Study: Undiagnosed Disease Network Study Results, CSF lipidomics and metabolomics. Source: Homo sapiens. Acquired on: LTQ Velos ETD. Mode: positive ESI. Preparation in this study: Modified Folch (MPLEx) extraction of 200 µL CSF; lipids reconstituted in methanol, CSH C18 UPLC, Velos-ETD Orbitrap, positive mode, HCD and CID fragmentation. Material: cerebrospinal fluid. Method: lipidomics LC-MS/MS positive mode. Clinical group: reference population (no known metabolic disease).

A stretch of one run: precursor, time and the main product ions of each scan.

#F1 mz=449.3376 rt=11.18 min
Main peaks [20-100%]	431.2849, 449.3332
Other peaks [0-20%]	126.9830, 165.0813, 291.2060, 319.3129, 363.3941, 372.1400, 387.3272, 389.2755, 391.3739, 407.1971, 417.4642, 432.2450

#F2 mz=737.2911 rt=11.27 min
Main peaks [20-100%]	437.1622, 681.2769
Other peaks [0-20%]	437.9400

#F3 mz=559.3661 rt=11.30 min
Main peaks [20-100%]	499.2897, 501.3235, 503.4126, 541.3699, 542.5045
Other peaks [0-20%]	237.2901, 272.1872, 281.1040, 289.2159, 298.7855, 446.8394, 517.4323, 523.3585, 540.4414

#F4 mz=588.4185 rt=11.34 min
Main peaks [20-100%]	501.3238, 503.2614, 528.2369, 529.2523, 552.3102, 553.4304, 569.5893, 570.3943, 571.4268
Other peaks [0-20%]	429.4029, 504.3367, 506.9311, 526.9339, 530.4187

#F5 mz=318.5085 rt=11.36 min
Main peaks [20-100%]	95.0172, 111.1496, 301.3088
Other peaks [0-20%]	97.1240, 109.1429, 110.1331, 125.1427, 134.1728, 165.0660, 168.0998, 261.0112, 274.1672, 276.2430, 297.6734

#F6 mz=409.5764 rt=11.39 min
Main peaks [20-100%]	109.1041
Other peaks [0-20%]	378.1797, 390.6565

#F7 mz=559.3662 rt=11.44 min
Main peaks [20-100%]	503.2174
Other peaks [0-20%]	428.9303, 459.3522, 471.2366, 474.0011, 499.1251, 501.3338, 504.1679, 523.5690, 529.4902, 540.6093, 541.5467, 542.4423

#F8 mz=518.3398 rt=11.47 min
Main peaks [20-100%]	501.3770
Other peaks [0-20%]	357.2863, 433.2557, 458.3387, 459.4875, 482.3092, 483.2619, 500.4405

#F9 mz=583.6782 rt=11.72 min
Main peaks [20-100%]	219.2616, 284.0389, 453.1132, 455.2587, 499.1183, 509.3584, 523.3346, 524.9363, 525.7599, 547.2651, 553.0841, 565.3240, 566.4166
Other peaks [0-20%]	548.3163

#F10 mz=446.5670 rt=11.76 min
Main peaks [20-100%]	147.1076
Other peaks [0-20%]	128.0376, 146.1317

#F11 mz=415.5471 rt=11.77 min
Main peaks [20-100%]	115.0771

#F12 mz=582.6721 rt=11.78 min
Main peaks [20-100%]	497.2186, 522.3054, 523.3220, 524.7054, 526.2072, 564.2227, 565.2946
Other peaks [0-20%]	495.3925, 501.1110, 509.2354, 519.2512, 538.8569, 546.4283, 547.2332

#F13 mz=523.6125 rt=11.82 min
Main peaks [20-100%]	163.1172, 164.1233, 205.1056, 206.1117, 207.1179, 223.1386, 224.1448
Other peaks [0-20%]	133.0844, 162.1109, 191.1121, 192.0962, 192.1186, 204.0995, 505.6053

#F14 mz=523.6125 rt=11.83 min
Main peaks [20-100%]	224.1083, 490.5884, 491.5496, 505.6005
Other peaks [0-20%]	163.1559, 164.0778, 204.0971, 205.0728, 206.0846, 207.0669, 223.1153, 503.6610, 504.5667

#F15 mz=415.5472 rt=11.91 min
Main peaks [20-100%]	115.0633

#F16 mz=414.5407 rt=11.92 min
Main peaks [20-100%]	115.0792
Other peaks [0-20%]	114.0998, 146.0862, 147.1231, 301.1903, 302.2351

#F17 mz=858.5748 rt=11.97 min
Main peaks [20-100%]	640.4425, 661.5128, 721.6498, 773.5659, 777.2166, 781.7189, 795.4821, 798.3480, 800.3383, 801.3879, 802.5726, 814.3846, 840.6950
Other peaks [0-20%]	587.3036

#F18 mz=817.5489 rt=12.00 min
Main peaks [20-100%]	576.2021, 632.2333, 688.3480
Other peaks [0-20%]	219.1344, 632.8341, 687.5281

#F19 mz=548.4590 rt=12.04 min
Main peaks [20-100%]	488.2791, 489.2957, 490.3681, 529.6616, 530.4540, 531.4161
Other peaks [0-20%]	428.1995, 463.1917, 471.2418, 475.2703, 485.3303, 504.3939, 512.7087, 513.3595

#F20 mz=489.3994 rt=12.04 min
Main peaks [20-100%]	163.1172, 205.1057, 206.1117, 223.1386
Other peaks [0-20%]	134.0907, 136.1063, 162.1111, 163.0954, 164.1012, 191.1123, 192.0964, 204.0996, 428.3729, 429.3788

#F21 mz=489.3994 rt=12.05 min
Main peaks [20-100%]	205.1361, 206.1278, 223.1426, 429.3964, 456.4853, 457.3765
Other peaks [0-20%]	163.1721, 204.1778, 222.1871, 428.4537, 470.4161, 471.4082

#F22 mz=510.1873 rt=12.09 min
Main peaks [20-100%]	237.0798, 238.0805, 239.0764
Other peaks [0-20%]	313.0969

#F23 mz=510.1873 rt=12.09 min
Main peaks [20-100%]	461.1151
Other peaks [0-20%]	237.0843, 238.0606, 239.0584, 460.2335

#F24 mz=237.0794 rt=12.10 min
Main peaks [20-100%]	219.1578
Other peaks [0-20%]	104.1443, 111.0643, 137.0639, 159.1934, 172.1565, 175.1141, 177.2195, 178.9843, 181.1028, 195.0950, 201.0931, 218.1756, 220.1794

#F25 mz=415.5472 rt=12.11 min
Main peaks [20-100%]	115.0854
Other peaks [0-20%]	397.2555

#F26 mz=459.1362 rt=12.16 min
Main peaks [20-100%]	237.0800
Other peaks [0-20%]	149.0453, 163.0610, 181.0717, 221.0849, 239.0955, 281.0521, 285.0101, 299.0622, 346.1658, 355.0706, 401.2256, 402.2284, 403.2323

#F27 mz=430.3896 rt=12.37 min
Main peaks [20-100%]	297.2940, 430.3863
Other peaks [0-20%]	156.1098, 174.1566, 298.3705, 320.9016, 412.3998, 413.2774

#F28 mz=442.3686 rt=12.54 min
Main peaks [20-100%]	357.1062, 382.0577, 383.1288, 424.3282, 425.1702, 433.7332
Other peaks [0-20%]	311.0960, 313.1537, 358.2009, 369.3439, 384.0708, 385.2184, 412.6698, 423.6870

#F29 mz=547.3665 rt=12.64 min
Main peaks [20-100%]	529.2966, 530.3504
Other peaks [0-20%]	210.2528, 417.2241, 427.2260, 459.3193, 461.9992, 471.0673, 473.4268, 487.2274, 489.2347, 502.9279, 511.3047, 515.2966

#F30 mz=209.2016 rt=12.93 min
Main peaks [20-100%]	139.0840, 149.1155, 167.1237, 182.2103, 191.1135, 209.2021
Other peaks [0-20%]	113.1411, 135.1473, 151.0290, 153.1414, 163.1349, 173.1848, 181.1291, 192.0725

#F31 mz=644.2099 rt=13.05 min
Main peaks [20-100%]	595.0738
Other peaks [0-20%]	223.1767, 355.0843, 356.1005, 357.1339, 371.0910, 372.1554, 373.0802, 445.1895, 446.1037, 447.1135, 609.2942, 626.4332, 627.6050

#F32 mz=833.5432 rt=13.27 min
Main peaks [20-100%]	833.5334
Other peaks [0-20%]	298.9298, 327.3512, 355.1118, 489.2291, 533.3180, 563.3071, 573.7054, 607.2810, 689.6135, 773.4990, 775.5871, 815.6538, 816.7656

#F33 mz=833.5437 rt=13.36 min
Main peaks [20-100%]	265.1476, 280.9741, 283.2272, 298.9859, 327.2908, 489.1565, 533.2211, 535.4746, 581.2074, 625.2669, 689.4089
Other peaks [0-20%]	419.1532, 445.2059, 463.2124

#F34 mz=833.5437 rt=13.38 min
Main peaks [20-100%]	833.5401
Other peaks [0-20%]	299.0023, 327.3420, 489.1554, 533.3478, 551.2970, 563.2279, 581.3049, 591.5966, 607.3764, 625.3212, 689.4930, 815.5236, 816.6349

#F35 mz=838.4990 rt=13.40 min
Main peaks [20-100%]	241.1569, 561.2819, 601.3499, 805.5015, 838.4937
Other peaks [0-20%]	152.0071, 164.0071, 270.1836, 370.1747, 382.1743, 402.1647, 600.3403, 620.3317, 763.4539

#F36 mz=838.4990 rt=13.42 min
Main peaks [20-100%]	382.1230, 561.3030, 600.3793, 601.3776, 620.3569
Other peaks [0-20%]	241.1897, 270.1576, 370.1249, 588.3715, 602.4104, 764.4541, 782.4973, 805.5543, 820.5488

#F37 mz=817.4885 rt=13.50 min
Main peaks [20-100%]	282.9687, 535.4844, 557.4746
Other peaks [0-20%]	264.9997, 547.2446, 575.4839, 799.4995

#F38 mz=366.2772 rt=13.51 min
Main peaks [20-100%]	121.0526, 211.1806
Other peaks [0-20%]	89.0548, 229.2127, 348.2707

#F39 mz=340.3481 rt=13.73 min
Main peaks [20-100%]	304.3312, 322.3537, 323.3243
Other peaks [0-20%]	213.2191, 227.2694, 241.2668, 255.2937, 269.3242, 283.3177, 305.2967

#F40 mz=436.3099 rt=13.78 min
Main peaks [20-100%]	376.2896, 436.3111
Other peaks [0-20%]	98.9754, 394.3001

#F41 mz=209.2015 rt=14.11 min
Main peaks [20-100%]	148.9799, 152.1204, 167.0621, 182.1761, 191.1147
Other peaks [0-20%]	121.0560, 135.1410, 139.1585, 151.1729, 153.1557, 163.1752, 173.1440, 177.1681, 192.2165

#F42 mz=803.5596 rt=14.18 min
Main peaks [20-100%]	219.1824, 220.1524, 785.7859, 786.5867
Other peaks [0-20%]	203.1550, 204.2050, 221.1516, 505.2846, 561.2700, 562.3558, 729.6636, 730.4978, 783.8959, 784.5916

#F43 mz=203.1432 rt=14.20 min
Main peaks [20-100%]	121.1616, 143.1598, 161.1802, 175.2179, 185.1801, 188.2004
Other peaks [0-20%]	119.1568, 123.1625, 147.0904, 157.2071, 170.0548, 187.2284

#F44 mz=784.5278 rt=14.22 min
Main peaks [20-100%]	566.4715, 765.1696, 766.9183, 767.6995, 769.6121, 784.5342
Other peaks [0-20%]	436.4318, 437.3868, 638.5546, 654.7729, 699.2909, 707.5358, 728.6022, 754.7979

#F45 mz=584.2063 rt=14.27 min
Main peaks [20-100%]	535.0886
Other peaks [0-20%]	237.0808, 238.0689, 239.0705, 313.0514, 373.0639, 533.6570

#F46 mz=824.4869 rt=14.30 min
Main peaks [20-100%]	605.4304, 606.3516, 768.5910
Other peaks [0-20%]	386.2261, 387.2766, 519.3190, 604.3633, 739.4741, 760.7208, 764.5634, 766.4609, 767.4372, 806.8815, 807.7092

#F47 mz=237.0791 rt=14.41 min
Main peaks [20-100%]	104.1034, 179.1151, 219.1637
Other peaks [0-20%]	105.1076, 123.1456, 137.1548, 138.1482, 167.2153, 181.1996, 191.2244, 195.1352, 209.1688, 218.2040, 220.1157

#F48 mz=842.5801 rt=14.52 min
Main peaks [20-100%]	479.4178, 480.3011, 510.1118, 533.1735, 698.8467, 757.2473, 758.1200, 780.1423, 782.3323, 783.4095, 799.6212, 806.5730, 824.5112, 825.5543

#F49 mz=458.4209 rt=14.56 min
Main peaks [20-100%]	325.3209, 458.4176
Other peaks [0-20%]	156.1270, 174.1312, 440.3510, 441.2812

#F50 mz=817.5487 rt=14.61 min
Main peaks [20-100%]	219.1706, 688.4592, 744.3779, 800.7327
Other peaks [0-20%]	507.3986, 632.3129, 645.6030, 687.5211, 732.2126, 733.1852, 743.1336, 757.4769, 781.5189, 799.7244

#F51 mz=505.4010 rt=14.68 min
Main peaks [20-100%]	407.3922, 445.2009, 447.1784, 487.3580, 488.3583, 496.9147, 497.5452
Other peaks [0-20%]	329.2005, 420.1047, 421.1290, 431.3275, 446.1098, 461.4252, 489.3201

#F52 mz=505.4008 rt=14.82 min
Main peaks [20-100%]	487.3981, 488.3477, 496.9515
Other peaks [0-20%]	211.2043, 405.3235, 417.2678, 420.0063, 421.0853, 443.2488, 445.1458, 446.0828, 447.1465, 461.3786, 469.5526

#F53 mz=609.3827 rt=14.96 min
Main peaks [20-100%]	363.2085, 419.1470, 475.3095, 549.2344, 551.2406, 553.3885, 565.0330, 573.2980, 591.5220, 592.4205
Other peaks [0-20%]	365.2173, 479.3119, 521.3244, 535.3395

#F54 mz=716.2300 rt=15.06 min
Main peaks [20-100%]	237.0800, 281.0518, 285.0107, 341.0187, 355.0707, 359.0296
Other peaks [0-20%]	149.0452, 221.0855, 223.0641, 225.0435, 266.9997, 299.0622, 371.1009, 429.0896

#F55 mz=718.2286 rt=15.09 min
Main peaks [20-100%]	431.0880, 447.1174, 669.1478, 683.1365
Other peaks [0-20%]	357.0677, 370.9971, 372.1238, 373.1711, 429.0673, 430.0819, 445.1373, 446.2468, 653.3005, 668.3304

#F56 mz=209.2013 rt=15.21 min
Main peaks [20-100%]	139.1178, 149.0146, 167.0999, 182.2253, 191.1315
Other peaks [0-20%]	100.0988, 113.0873, 121.0949, 133.1060, 135.1545, 153.1142, 163.0618, 165.2063, 192.2457

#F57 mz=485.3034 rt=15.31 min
Main peaks [20-100%]	164.9199, 181.0843, 183.0640, 195.0990, 223.0959, 237.1111, 253.1406, 255.1212, 256.2639, 309.1309, 325.1648, 329.1734, 353.1944, 425.1784

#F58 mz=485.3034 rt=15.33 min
Main peaks [20-100%]	355.1344, 397.3163, 425.0896, 427.2173, 466.2240, 467.3315, 468.3454
Other peaks [0-20%]	253.1929, 353.2159, 359.2236, 411.2878, 426.1176, 441.2685, 476.7546

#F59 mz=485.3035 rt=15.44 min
Main peaks [20-100%]	467.3769, 485.3025
Other peaks [0-20%]	239.2250, 297.0893, 355.2284, 359.2044, 367.2265, 397.2406, 403.1493, 425.1330, 426.3357, 427.2733, 466.3771, 468.4438

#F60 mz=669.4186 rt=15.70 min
Main peaks [20-100%]	537.4983, 611.4149, 660.7174
Other peaks [0-20%]	365.2452, 469.3308, 476.3595, 565.4575, 584.1876, 606.2853, 609.2702, 613.3986, 632.8527, 633.5845, 651.4030

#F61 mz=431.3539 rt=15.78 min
Main peaks [20-100%]	165.0914, 166.0947, 167.0707
Other peaks [0-20%]	151.0756, 163.1121, 167.0972, 177.0915, 191.1073, 193.0862, 205.1227, 206.1261, 207.1021, 221.1177, 413.3384

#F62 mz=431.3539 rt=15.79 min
Main peaks [20-100%]	165.1033, 166.0701, 167.0391, 207.0439, 403.3730, 413.3926
Other peaks [0-20%]	191.0879, 193.1086, 205.0741, 206.0793, 221.0948, 291.1847, 402.4679, 412.4956

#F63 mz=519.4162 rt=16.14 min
Main peaks [20-100%]	459.2925, 501.3695, 502.3171
Other peaks [0-20%]	313.2126, 327.1821, 371.2724, 387.2271, 431.3950, 434.2242, 443.3815, 445.4948, 460.2640, 461.2740, 510.4286

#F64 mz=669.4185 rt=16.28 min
Main peaks [20-100%]	611.3699
Other peaks [0-20%]	341.1922, 383.2496, 465.5644, 481.3249, 584.1216, 591.1600, 595.4027, 609.1611, 609.7933, 634.0201, 647.5312, 651.3602, 660.9105

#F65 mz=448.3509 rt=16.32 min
Main peaks [20-100%]	141.1136, 142.1434, 289.1991, 290.1400, 432.0021
Other peaks [0-20%]	85.0748, 99.0653, 100.0572, 149.0290, 307.1615, 308.1918, 343.9973, 430.4814

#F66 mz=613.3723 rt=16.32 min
Main peaks [20-100%]	500.2439, 501.2473, 557.3096
Other peaks [0-20%]	444.1813, 445.1841, 499.2401, 556.3077, 613.3739

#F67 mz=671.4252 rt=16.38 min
Main peaks [20-100%]	611.3070, 612.3950, 613.3592, 653.4554
Other peaks [0-20%]	409.4643, 541.3401, 557.1646, 583.2756, 585.9493, 595.6212, 615.2384, 627.2805, 635.4106, 654.5366

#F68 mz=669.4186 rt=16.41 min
Main peaks [20-100%]	611.4576
Other peaks [0-20%]	267.2565, 405.2397, 407.1928, 439.7601, 497.3654, 519.4216, 535.3873, 583.7252, 606.1337, 609.4880, 625.3693, 642.8049, 655.0088

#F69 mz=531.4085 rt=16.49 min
Main peaks [20-100%]	273.1389, 291.1513, 345.2080, 513.3645
Other peaks [0-20%]	97.0438, 111.0761, 125.0373, 167.1389, 185.1855

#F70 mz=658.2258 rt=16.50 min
Main peaks [20-100%]	237.0801, 238.0807, 239.0767
Other peaks [0-20%]	163.0609, 311.0985, 313.0966

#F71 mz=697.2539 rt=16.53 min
Main peaks [20-100%]	508.8298, 525.3191, 599.6011, 609.3365, 612.2446, 613.0810, 637.3176, 638.4858, 639.4699, 653.0722, 678.5870, 679.5709, 680.5176
Other peaks [0-20%]	567.3572

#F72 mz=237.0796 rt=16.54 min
Main peaks [20-100%]	104.1300, 219.0582
Other peaks [0-20%]	123.1133, 137.0566, 138.1096, 152.1806, 160.2004, 177.0392, 179.1802, 180.2027, 191.0968, 195.1375, 201.0677, 220.1888

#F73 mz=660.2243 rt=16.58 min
Main peaks [20-100%]	611.2043
Other peaks [0-20%]	237.0530, 238.0811, 239.0610, 609.3984, 610.4319

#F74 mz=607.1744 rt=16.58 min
Main peaks [20-100%]	163.0609, 237.0799, 281.0518, 311.0988
Other peaks [0-20%]	149.0452, 181.0715, 207.0328, 221.0849, 225.0434, 299.0623, 341.0184, 359.0285, 385.1175, 495.2658

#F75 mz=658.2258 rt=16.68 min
Main peaks [20-100%]	237.0799, 238.0805, 239.0764
Other peaks [0-20%]	133.0862, 163.0611, 311.0990, 313.0955

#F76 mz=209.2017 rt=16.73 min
Main peaks [20-100%]	139.1293, 149.1142, 167.0832, 182.2312, 191.0909
Other peaks [0-20%]	109.1039, 113.0542, 123.1664, 135.1440, 151.1231, 152.1763, 163.2139, 165.1901, 181.2354

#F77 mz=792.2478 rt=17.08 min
Main peaks [20-100%]	505.1035, 742.6594, 743.3103, 757.2073
Other peaks [0-20%]	183.9946, 371.1982, 430.1523, 431.1346, 447.1038, 503.1382, 504.2515, 521.2845, 741.4869, 774.3918

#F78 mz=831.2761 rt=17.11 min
Main peaks [20-100%]	184.0737, 647.4909
Other peaks [0-20%]	146.9832, 183.0795, 216.8546, 222.9331, 362.9876, 480.9435, 560.2928, 625.5138, 646.4934, 648.4893, 771.4806, 790.3792

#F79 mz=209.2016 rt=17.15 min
Main peaks [20-100%]	139.1729, 149.0442, 167.0644, 191.0815
Other peaks [0-20%]	109.1033, 121.1194, 133.0716, 135.1520, 138.1156, 153.1897, 163.1309, 177.1768, 192.2406, 206.2553

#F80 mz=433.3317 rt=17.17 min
Main peaks [20-100%]	85.0716, 127.0811, 141.1307, 149.0548, 275.0437, 289.1116, 293.1110, 415.2320, 416.2310
Other peaks [0-20%]	99.0800, 307.1781, 321.0216, 322.9879, 373.0667

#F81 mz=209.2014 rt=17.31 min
Main peaks [20-100%]	139.1054, 149.0111, 152.1444, 167.2087, 182.2244, 191.0700
Other peaks [0-20%]	113.0456, 125.1229, 135.0396, 151.1698, 163.1983, 166.1393, 181.0877, 192.1682

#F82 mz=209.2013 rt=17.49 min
Main peaks [20-100%]	149.0385, 152.1835, 167.1450, 191.0726
Other peaks [0-20%]	109.1337, 113.1189, 123.1431, 151.1691, 153.1848, 163.1942, 181.1943, 192.2101

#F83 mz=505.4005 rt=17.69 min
Main peaks [20-100%]	487.3389, 488.3646, 496.7676, 497.4141, 505.3961
Other peaks [0-20%]	283.0415, 417.3459, 421.0387, 423.0047, 445.2189, 447.2484, 449.2556, 461.3135, 473.3745

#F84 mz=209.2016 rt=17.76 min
Main peaks [20-100%]	139.1098, 149.1022, 152.1639, 167.1170, 182.2115, 191.1041, 192.1823
Other peaks [0-20%]	99.9584, 111.1225, 113.1039, 135.1680, 150.9454, 153.1766, 163.1409

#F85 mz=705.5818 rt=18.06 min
Main peaks [20-100%]	184.0589, 185.0621
Other peaks [0-20%]	186.0741, 686.6757, 687.6331

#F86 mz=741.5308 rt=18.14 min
Main peaks [20-100%]	162.9561, 682.4585
Other peaks [0-20%]	184.0738, 444.2196, 452.2351, 502.4987, 520.5112, 558.4650, 741.5332

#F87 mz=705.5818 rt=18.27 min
Main peaks [20-100%]	184.0737, 185.0773
Other peaks [0-20%]	186.0782

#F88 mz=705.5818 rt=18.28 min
Main peaks [20-100%]	183.9875, 185.0343, 687.6088
Other peaks [0-20%]	186.0306, 631.4357, 647.2913, 686.8491, 688.4704, 696.6224

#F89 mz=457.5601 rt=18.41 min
Main peaks [20-100%]	120.9945
Other peaks [0-20%]	301.6921, 325.1791, 327.1042, 384.3956, 397.1679, 398.9881, 439.2264, 440.2728

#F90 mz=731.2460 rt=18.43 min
Main peaks [20-100%]	184.0801, 682.2334
Other peaks [0-20%]	185.0410, 237.0914, 238.0408, 681.2667, 712.6360

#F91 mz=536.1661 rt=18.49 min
Main peaks [20-100%]	149.0453, 281.0520, 299.0625, 415.0380
Other peaks [0-20%]	147.0661, 167.0559, 221.0850, 223.0644, 225.0436, 239.0957, 326.9667, 341.0187, 344.9774, 359.0297
